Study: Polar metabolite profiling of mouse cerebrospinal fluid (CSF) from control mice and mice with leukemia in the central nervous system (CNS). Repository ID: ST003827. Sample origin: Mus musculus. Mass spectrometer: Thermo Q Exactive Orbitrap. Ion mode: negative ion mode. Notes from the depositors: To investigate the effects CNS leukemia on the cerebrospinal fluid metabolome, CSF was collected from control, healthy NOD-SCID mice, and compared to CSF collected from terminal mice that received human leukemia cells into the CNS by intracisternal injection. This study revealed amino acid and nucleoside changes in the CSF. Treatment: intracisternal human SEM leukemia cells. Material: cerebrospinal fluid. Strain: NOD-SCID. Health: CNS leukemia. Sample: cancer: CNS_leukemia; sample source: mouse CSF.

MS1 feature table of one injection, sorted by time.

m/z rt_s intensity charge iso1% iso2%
185.961 227 1.6e6 - - -
102.028 227 1.2e6 - - -
155.963 227 6.6e5 - - -
529.966 227 4.5e5 - - -
289.954 228 3.6e6 - - -
142.963 228 2.9e6 - - -
155.967 228 2.8e6 - - -
145.014 228 2.6e6 - - -
123.009 228 2.3e6 - - -
87.009 228 2.3e6 - - -
127.004 228 2.2e6 - - -
267.032 228 1.8e6 - - -
261.959 228 1.3e6 - - -
229.993 228 9.8e5 - - -
184.062 228 8.2e5 - - -
259.046 228 7.7e5 - - -
261.990 228 7.2e5 - - -
620.953 230 6.9e5 - - -
294.961 230 3.3e6 - - -
795.940 230 1.5e6 - - -
112.012 230 1.4e6 - - -
396.934 230 1.3e6 - - -
115.004 230 1.2e6 - - -
162.002 230 1.2e6 - - -
243.990 230 6.3e5 - - -
88.106 230 5.1e5 - - -
109.041 232 1.9e6 - - -
383.952 232 1.4e6 - - -
414.920 232 1.0e6 - - -
91.700 232 8.3e5 - - -
156.959 233 3.5e6 - - -
394.762 233 2.0e6 - - -
139.023 233 1.4e6 - - -
154.995 235 2.5e6 - - -
138.002 235 1.2e6 - - -
255.063 235 1.2e6 - - -
323.981 235 1.0e6 - - -
322.989 235 1.0e6 - - -
461.908 235 9.6e5 - - -
291.949 235 7.5e5 - - -
302.967 235 6.7e5 - - -
181.992 236 3.0e6 - - -
257.869 236 2.0e6 - - -
258.090 236 2.0e6 - - -
87.996 236 2.0e6 - - -
153.988 236 2.0e6 - - -
619.959 236 1.8e6 - - -
134.007 236 1.4e6 - - -
278.999 236 6.6e5 - - -
416.948 239 2.5e6 - - -
394.762 239 2.4e6 - - -
243.985 239 1.0e6 - - -
139.963 239 1.0e6 - - -
618.957 241 3.6e6 - - -
812.923 241 3.2e6 - - -
258.094 241 2.8e6 - - -
258.004 241 2.4e6 - - -
243.990 241 9.3e5 - - -
257.935 241 8.0e5 - - -
395.176 243 3.1e6 - - -
82.996 243 2.6e6 - - -
395.023 243 1.4e6 - - -
258.999 243 8.6e5 - - -
307.130 243 8.5e5 - - -
384.943 244 1.9e6 - - -
154.995 246 3.0e6 - - -
128.035 246 2.2e6 - - -
232.993 246 2.0e6 - - -
112.987 246 1.9e6 - - -
430.928 246 1.2e6 - - -
303.007 246 7.9e5 - - -
214.987 247 2.3e6 - - -
205.974 247 1.7e6 - - -
394.752 249 3.5e6 - - -
795.939 249 2.7e6 - - -
257.869 249 2.7e6 - - -
258.091 251 3.2e6 - - -
138.968 251 2.3e6 - - -
230.947 251 2.1e6 - - -
145.014 252 3.0e6 - - -
212.965 252 2.4e6 - - -
156.001 252 1.7e6 - - -
383.952 252 1.6e6 - - -
395.008 254 3.6e6 - - -
395.180 254 3.5e6 - - -
307.004 254 2.9e6 - - -
257.956 254 1.9e6 - - -
399.960 254 1.5e6 - - -
322.989 254 1.1e6 - - -
124.987 255 3.3e6 - - -
111.994 255 3.0e6 - - -
123.009 255 2.4e6 - - -
257.939 255 1.4e6 - - -
258.020 255 1.2e6 - - -
307.130 256 5.7e5 - - -
122.007 257 2.1e6 - - -
286.973 257 1.5e6 - - -
303.007 257 1.0e6 - - -
177.979 258 2.7e6 - - -
89.024 258 2.5e6 - - -
